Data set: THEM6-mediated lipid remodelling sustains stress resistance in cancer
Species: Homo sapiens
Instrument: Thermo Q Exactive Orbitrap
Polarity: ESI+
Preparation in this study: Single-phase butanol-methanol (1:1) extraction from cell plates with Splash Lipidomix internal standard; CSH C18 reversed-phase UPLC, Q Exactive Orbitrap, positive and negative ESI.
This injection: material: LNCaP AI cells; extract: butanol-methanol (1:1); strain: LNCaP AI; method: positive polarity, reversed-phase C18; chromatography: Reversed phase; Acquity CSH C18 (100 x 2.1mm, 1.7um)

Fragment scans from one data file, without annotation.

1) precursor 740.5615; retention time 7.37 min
BEGIN PEAKS
117.0911|3
146.9820|3
184.0733|83
266.2593|3
313.1900|3
557.4504|4
599.5067|3
625.5225|4
740.5645|100
END PEAKS

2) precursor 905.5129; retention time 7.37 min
BEGIN PEAKS
146.1161|7
193.8499|7
203.7584|7
256.7875|7
286.9904|100
390.4818|7
405.4003|7
653.1226|7
905.5129|82
END PEAKS

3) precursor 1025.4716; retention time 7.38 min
BEGIN PEAKS
177.9077|8
223.8120|9
286.9911|86
327.0841|10
515.4939|9
905.5112|100
END PEAKS

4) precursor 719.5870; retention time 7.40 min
BEGIN PEAKS
86.0966|2
184.0736|100
185.0772|15
539.5253|8
557.5319|3
END PEAKS

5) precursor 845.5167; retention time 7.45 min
BEGIN PEAKS
86.0967|19
146.9815|6
258.7882|3
455.3305|3
525.2993|3
542.4913|56
666.4834|100
725.5585|72
726.5677|4
845.5212|5
END PEAKS

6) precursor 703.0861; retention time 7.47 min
BEGIN PEAKS
86.0965|2
184.0735|100
END PEAKS

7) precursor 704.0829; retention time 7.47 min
BEGIN PEAKS
86.0965|2
184.0735|100
185.0770|4
END PEAKS

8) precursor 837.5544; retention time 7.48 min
BEGIN PEAKS
58.9880|4
78.0333|5
87.9583|4
112.8558|5
121.0437|4
283.7957|5
570.8224|5
577.5222|100
733.6440|5
END PEAKS

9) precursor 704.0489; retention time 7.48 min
BEGIN PEAKS
184.0735|100
185.0770|4
END PEAKS

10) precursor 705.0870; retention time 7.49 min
BEGIN PEAKS
86.0965|2
184.0736|100
185.0771|17
END PEAKS

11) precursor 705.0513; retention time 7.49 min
BEGIN PEAKS
86.0965|2
184.0735|100
185.0770|17
186.0779|2
END PEAKS

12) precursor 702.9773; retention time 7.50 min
BEGIN PEAKS
184.0735|100
END PEAKS

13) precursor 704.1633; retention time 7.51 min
BEGIN PEAKS
86.0966|2
184.0736|100
185.0771|5
END PEAKS

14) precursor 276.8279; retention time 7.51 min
BEGIN PEAKS
103.5645|77
111.2567|77
123.6959|80
136.6742|85
136.6859|86
142.5719|78
167.5084|76
194.7000|86
210.6108|84
252.2721|100
END PEAKS

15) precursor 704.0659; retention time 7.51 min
BEGIN PEAKS
86.0965|2
184.0735|100
185.0769|5
END PEAKS

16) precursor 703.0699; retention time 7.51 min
BEGIN PEAKS
184.0735|100
END PEAKS

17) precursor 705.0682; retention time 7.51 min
BEGIN PEAKS
86.0965|2
184.0735|100
185.0770|16
END PEAKS

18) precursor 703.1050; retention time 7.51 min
BEGIN PEAKS
86.0964|2
184.0733|100
END PEAKS

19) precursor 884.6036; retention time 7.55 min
BEGIN PEAKS
66.6977|6
77.8039|6
78.2133|6
91.3756|15
114.0611|6
460.6137|7
671.5840|8
884.6130|100
END PEAKS

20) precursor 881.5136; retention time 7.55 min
BEGIN PEAKS
105.0332|4
286.9906|100
290.7271|6
500.7598|6
519.7710|6
604.5391|12
691.0101|6
794.4702|6
881.5193|51
END PEAKS

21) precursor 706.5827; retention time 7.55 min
BEGIN PEAKS
86.0964|2
184.0734|100
185.0768|2
END PEAKS

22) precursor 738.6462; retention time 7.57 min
BEGIN PEAKS
184.0736|100
END PEAKS

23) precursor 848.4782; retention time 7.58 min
BEGIN PEAKS
86.0965|15
130.1475|11
146.9822|62
418.7458|13
545.4545|49
669.4463|64
728.5220|100
777.6898|11
END PEAKS

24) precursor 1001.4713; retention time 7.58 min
BEGIN PEAKS
91.9268|10
125.9425|10
149.0161|11
286.9908|77
448.1399|12
472.4305|11
535.1656|11
781.4456|11
781.6351|11
881.5099|100
END PEAKS

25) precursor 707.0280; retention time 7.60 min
BEGIN PEAKS
184.0735|100
185.0770|5
END PEAKS

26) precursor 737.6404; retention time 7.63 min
BEGIN PEAKS
184.0737|100
END PEAKS

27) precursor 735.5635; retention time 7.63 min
BEGIN PEAKS
184.0736|100
185.0773|28
186.0782|18
735.5672|4
END PEAKS

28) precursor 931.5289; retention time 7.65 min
BEGIN PEAKS
84.1039|8
286.9904|100
443.1634|11
454.8688|10
468.7946|8
931.5247|54
END PEAKS

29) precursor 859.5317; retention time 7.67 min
BEGIN PEAKS
74.8837|5
104.9056|6
125.1609|6
156.0497|6
184.0739|32
283.0189|100
315.9721|6
577.5211|12
859.5344|9
END PEAKS

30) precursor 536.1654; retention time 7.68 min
BEGIN PEAKS
73.0471|6
149.0450|20
167.0557|12
239.0959|8
281.0509|25
299.0620|100
344.9764|8
359.0299|12
415.0371|23
503.1120|8
END PEAKS

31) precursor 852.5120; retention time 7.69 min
BEGIN PEAKS
86.0960|9
146.9821|56
408.8699|13
465.8330|10
501.7578|11
549.4779|11
561.8892|11
571.4684|69
695.4576|50
754.5395|100
END PEAKS

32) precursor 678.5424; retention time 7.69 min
BEGIN PEAKS
53.2340|2
63.2376|2
87.6683|2
146.6995|3
184.0734|100
257.6316|2
258.5721|2
343.3548|3
343.3948|3
END PEAKS

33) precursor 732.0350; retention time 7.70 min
BEGIN PEAKS
184.0735|100
END PEAKS

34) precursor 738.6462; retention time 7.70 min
BEGIN PEAKS
184.0736|100
END PEAKS

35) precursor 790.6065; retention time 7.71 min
BEGIN PEAKS
184.0735|100
732.5521|8
END PEAKS

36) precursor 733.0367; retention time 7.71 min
BEGIN PEAKS
86.0965|2
184.0736|100
185.0771|4
END PEAKS

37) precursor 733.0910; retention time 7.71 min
BEGIN PEAKS
86.0965|2
184.0735|100
185.0770|5
END PEAKS

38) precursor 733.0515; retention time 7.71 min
BEGIN PEAKS
86.0964|2
184.0733|100
185.0768|4
END PEAKS

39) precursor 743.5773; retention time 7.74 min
BEGIN PEAKS
86.0965|2
184.0737|100
185.0777|11
END PEAKS

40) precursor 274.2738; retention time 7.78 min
BEGIN PEAKS
63.9126|1
75.0554|1
215.9862|1
266.1931|1
274.2744|100
END PEAKS

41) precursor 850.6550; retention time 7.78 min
BEGIN PEAKS
102.1279|100
184.0739|10
251.8649|6
328.1980|6
376.6995|6
394.9761|6
445.3501|7
577.5169|38
719.4374|7
END PEAKS

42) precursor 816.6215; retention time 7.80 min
BEGIN PEAKS
126.0237|2
184.0737|100
409.6649|2
758.5687|13
END PEAKS

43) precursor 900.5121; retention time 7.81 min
BEGIN PEAKS
126.9893|14
146.9816|21
461.5209|16
474.3148|17
474.6801|15
597.4854|64
721.4781|24
752.8025|20
780.5557|100
END PEAKS

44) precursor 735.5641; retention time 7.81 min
BEGIN PEAKS
86.0963|2
184.0735|100
185.0770|34
186.0779|24
187.0808|3
735.5649|5
END PEAKS

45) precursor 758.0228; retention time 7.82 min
BEGIN PEAKS
184.0736|100
END PEAKS

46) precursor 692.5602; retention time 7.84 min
BEGIN PEAKS
61.3458|3
65.3835|3
67.1261|3
91.3671|6
103.2743|3
125.3905|4
132.6186|4
157.4873|4
184.0737|100
326.6137|4
END PEAKS

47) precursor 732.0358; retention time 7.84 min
BEGIN PEAKS
184.0735|100
END PEAKS

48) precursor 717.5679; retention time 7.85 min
BEGIN PEAKS
184.0737|100
END PEAKS

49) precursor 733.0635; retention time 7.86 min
BEGIN PEAKS
86.0965|2
184.0736|100
185.0771|4
END PEAKS

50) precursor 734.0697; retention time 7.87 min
BEGIN PEAKS
86.0965|2
184.0735|100
185.0770|17
186.0780|2
END PEAKS

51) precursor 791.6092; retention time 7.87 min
BEGIN PEAKS
184.0736|100
185.0769|16
650.5237|49
733.5638|8
END PEAKS

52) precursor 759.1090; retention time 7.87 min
BEGIN PEAKS
86.0965|2
184.0736|100
185.0770|5
END PEAKS

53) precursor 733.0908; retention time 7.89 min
BEGIN PEAKS
86.0966|2
184.0736|100
185.0771|5
END PEAKS

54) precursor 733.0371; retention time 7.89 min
BEGIN PEAKS
86.0965|2
184.0736|100
185.0771|4
END PEAKS

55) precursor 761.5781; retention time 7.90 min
BEGIN PEAKS
184.0736|100
185.0772|36
186.0781|25
187.0815|3
341.3051|2
577.5192|9
761.5828|4
END PEAKS

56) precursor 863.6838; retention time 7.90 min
BEGIN PEAKS
62.0468|4
101.0855|5
148.9308|6
184.0736|100
341.3069|7
370.9752|6
562.7715|5
603.5359|23
732.5593|8
817.8696|5
END PEAKS

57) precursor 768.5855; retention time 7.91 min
BEGIN PEAKS
57.6579|2
88.2791|2
184.0738|100
206.6976|3
283.3617|3
382.7817|3
END PEAKS

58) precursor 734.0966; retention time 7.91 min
BEGIN PEAKS
86.0965|2
184.0736|100
185.0771|17
186.0778|3
END PEAKS

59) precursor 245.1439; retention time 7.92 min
BEGIN PEAKS
64.0335|99
87.0170|100
END PEAKS

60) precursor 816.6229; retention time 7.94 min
BEGIN PEAKS
184.0735|100
758.5706|7
END PEAKS

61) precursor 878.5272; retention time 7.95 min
BEGIN PEAKS
86.0965|13
125.1341|9
146.9816|42
442.8384|12
597.4838|69
721.4722|45
780.5543|100
END PEAKS

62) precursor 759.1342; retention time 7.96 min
BEGIN PEAKS
86.0965|2
184.0735|100
185.0770|5
END PEAKS

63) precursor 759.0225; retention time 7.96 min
BEGIN PEAKS
86.0965|2
184.0736|100
185.0771|3
END PEAKS

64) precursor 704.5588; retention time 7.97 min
BEGIN PEAKS
184.0735|100
185.0773|4
704.5533|2
END PEAKS

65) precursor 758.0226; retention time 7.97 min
BEGIN PEAKS
86.0965|2
184.0736|100
END PEAKS

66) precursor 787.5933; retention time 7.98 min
BEGIN PEAKS
184.0735|100
185.0773|33
186.0780|19
603.5343|41
787.5913|6
END PEAKS

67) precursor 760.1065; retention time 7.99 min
BEGIN PEAKS
86.0965|2
184.0736|100
185.0771|16
186.0781|2
END PEAKS

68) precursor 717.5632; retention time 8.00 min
BEGIN PEAKS
86.0966|2
184.0735|100
576.5078|8
END PEAKS

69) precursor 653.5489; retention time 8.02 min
BEGIN PEAKS
56.9233|69
59.0497|81
68.0225|57
76.1081|72
98.9869|75
397.7253|84
484.9979|85
535.9407|70
653.5497|100
END PEAKS

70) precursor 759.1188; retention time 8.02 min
BEGIN PEAKS
86.0965|2
184.0735|100
185.0770|6
END PEAKS

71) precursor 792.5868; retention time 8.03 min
BEGIN PEAKS
86.0966|3
184.0737|100
END PEAKS

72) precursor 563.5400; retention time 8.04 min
BEGIN PEAKS
57.0704|100
69.0699|57
71.0857|54
83.0856|81
97.1013|57
111.1172|56
151.1732|45
233.9719|44
506.7592|53
563.5349|62
END PEAKS

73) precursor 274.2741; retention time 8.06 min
BEGIN PEAKS
76.1091|1
84.0664|1
167.0880|1
256.2624|1
274.2743|100
END PEAKS

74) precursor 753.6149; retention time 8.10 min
BEGIN PEAKS
184.0735|100
753.6132|3
END PEAKS

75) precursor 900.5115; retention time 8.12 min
BEGIN PEAKS
106.9879|16
146.9822|27
597.4854|100
613.9262|19
721.4775|100
780.5452|88
END PEAKS

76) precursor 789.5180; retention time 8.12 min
BEGIN PEAKS
120.9660|12
164.0083|52
184.0734|38
186.0774|8
339.2894|8
603.5341|13
604.5400|100
626.5181|9
648.5055|70
789.5141|11
END PEAKS

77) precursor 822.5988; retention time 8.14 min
BEGIN PEAKS
64.4397|3
64.5939|3
84.0639|4
103.4520|3
144.3691|3
184.0736|100
227.3268|3
242.5785|4
261.1777|4
274.3708|3
END PEAKS

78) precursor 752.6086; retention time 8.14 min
BEGIN PEAKS
184.0736|100
END PEAKS

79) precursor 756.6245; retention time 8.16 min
BEGIN PEAKS
184.0736|100
185.0772|29
186.0779|19
187.0812|3
756.6154|4
END PEAKS

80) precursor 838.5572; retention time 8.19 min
BEGIN PEAKS
109.8808|8
344.1033|9
653.5515|100
728.7357|9
END PEAKS

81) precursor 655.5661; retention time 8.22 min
BEGIN PEAKS
71.0858|19
95.0855|18
237.9048|15
280.2798|15
315.3102|20
346.8377|15
460.9959|16
655.5699|100
END PEAKS

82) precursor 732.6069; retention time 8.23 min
BEGIN PEAKS
184.0736|100
185.0771|4
END PEAKS

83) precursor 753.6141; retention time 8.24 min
BEGIN PEAKS
86.0966|2
184.0736|100
753.6151|3
END PEAKS

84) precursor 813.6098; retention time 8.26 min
BEGIN PEAKS
184.0735|100
185.0775|30
186.0781|19
629.5487|9
END PEAKS

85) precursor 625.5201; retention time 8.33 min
BEGIN PEAKS
81.0702|100
226.7751|81
249.0151|77
341.3065|98
352.1272|88
364.3823|90
END PEAKS

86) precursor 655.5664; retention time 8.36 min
BEGIN PEAKS
54.0378|13
61.9103|15
78.0500|19
81.0701|19
93.0699|19
123.1165|21
367.3231|36
447.5121|23
655.5635|100
END PEAKS

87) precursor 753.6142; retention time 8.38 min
BEGIN PEAKS
184.0736|100
753.6097|3
END PEAKS

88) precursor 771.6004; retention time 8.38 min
BEGIN PEAKS
184.0735|100
185.0777|11
186.0776|8
END PEAKS

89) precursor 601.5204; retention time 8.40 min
BEGIN PEAKS
89.0600|34
95.0855|18
97.1018|17
133.0864|32
381.9843|18
404.8480|27
518.0460|22
601.5151|100
END PEAKS

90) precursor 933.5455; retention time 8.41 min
BEGIN PEAKS
87.9761|63
286.9936|100
523.0907|70
546.4592|80
547.9421|68
829.0526|72
911.6020|70
933.5565|90
END PEAKS

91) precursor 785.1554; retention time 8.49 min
BEGIN PEAKS
86.0965|2
184.0735|100
185.0770|5
END PEAKS

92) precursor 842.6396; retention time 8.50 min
BEGIN PEAKS
104.1074|3
168.9511|2
181.8212|2
181.8423|2
184.0736|100
320.1145|2
657.5726|15
784.5847|8
END PEAKS

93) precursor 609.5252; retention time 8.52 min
BEGIN PEAKS
81.0700|100
95.0860|54
98.0529|40
158.9409|38
355.0706|72
355.6751|43
388.7412|46
395.4069|55
482.4900|51
545.1610|53
END PEAKS

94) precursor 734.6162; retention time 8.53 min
BEGIN PEAKS
86.0965|2
184.0735|100
END PEAKS

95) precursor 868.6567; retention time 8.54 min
BEGIN PEAKS
184.0736|100
299.7166|5
539.5146|6
544.9531|5
810.6008|7
END PEAKS

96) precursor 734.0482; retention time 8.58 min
BEGIN PEAKS
184.0735|100
END PEAKS

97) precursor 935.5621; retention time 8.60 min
BEGIN PEAKS
97.8593|5
144.9561|6
286.9910|100
289.7702|7
379.7068|6
408.8188|6
522.2410|6
711.0530|7
726.3312|6
935.5668|51
END PEAKS

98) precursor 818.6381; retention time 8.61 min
BEGIN PEAKS
184.0736|100
760.5867|8
END PEAKS

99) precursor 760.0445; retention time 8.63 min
BEGIN PEAKS
86.0965|2
184.0735|100
END PEAKS

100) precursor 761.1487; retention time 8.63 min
BEGIN PEAKS
86.0965|2
184.0734|100
185.0768|4
END PEAKS

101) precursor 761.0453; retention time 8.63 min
BEGIN PEAKS
86.0965|2
184.0735|100
185.0769|4
END PEAKS

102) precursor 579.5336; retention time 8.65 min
BEGIN PEAKS
57.0702|10
71.0858|11
85.1015|15
95.0855|16
146.0858|9
246.1113|10
310.8200|10
443.3754|10
507.8637|11
579.5372|100
END PEAKS

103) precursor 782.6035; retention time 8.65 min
BEGIN PEAKS
86.0965|33
146.9819|100
184.0735|35
441.2386|2
467.2536|3
577.5202|30
599.5017|90
600.5095|3
723.4940|50
724.5018|2
END PEAKS

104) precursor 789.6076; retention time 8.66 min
BEGIN PEAKS
81.0701|4
83.0855|4
95.0857|4
97.1015|4
109.1016|3
184.0736|41
185.0770|13
186.0780|11
265.2537|5
605.5511|100
END PEAKS

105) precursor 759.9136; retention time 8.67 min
BEGIN PEAKS
184.0736|100
END PEAKS

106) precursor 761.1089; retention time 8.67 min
BEGIN PEAKS
86.0966|2
184.0736|100
END PEAKS

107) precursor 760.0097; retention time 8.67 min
BEGIN PEAKS
86.0962|3
184.0726|100
END PEAKS

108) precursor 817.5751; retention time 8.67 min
BEGIN PEAKS
81.0701|3
83.0855|3
95.0855|3
97.1011|3
149.1324|2
184.0735|4
286.1623|2
293.2839|4
631.5674|14
632.5701|100
END PEAKS

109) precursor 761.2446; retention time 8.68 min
BEGIN PEAKS
86.0966|2
184.0736|100
185.0770|3
END PEAKS

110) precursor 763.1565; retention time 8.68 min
BEGIN PEAKS
86.0965|3
184.0736|100
185.0772|28
186.0780|14
END PEAKS

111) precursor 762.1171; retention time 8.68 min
BEGIN PEAKS
184.0736|100
185.0771|16
END PEAKS

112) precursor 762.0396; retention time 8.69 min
BEGIN PEAKS
86.0965|3
184.0734|100
185.0769|15
END PEAKS

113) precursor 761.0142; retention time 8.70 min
BEGIN PEAKS
86.0965|2
184.0735|100
185.0770|5
END PEAKS

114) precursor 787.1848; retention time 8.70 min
BEGIN PEAKS
86.0965|2
184.0735|100
185.0770|5
END PEAKS

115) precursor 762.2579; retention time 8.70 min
BEGIN PEAKS
86.0965|2
184.0735|100
185.0770|18
186.0779|3
END PEAKS

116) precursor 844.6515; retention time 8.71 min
BEGIN PEAKS
184.0736|100
786.6006|8
END PEAKS

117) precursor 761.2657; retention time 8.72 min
BEGIN PEAKS
86.0965|2
184.0734|100
185.0770|6
END PEAKS

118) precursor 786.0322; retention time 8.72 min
BEGIN PEAKS
184.0734|100
END PEAKS
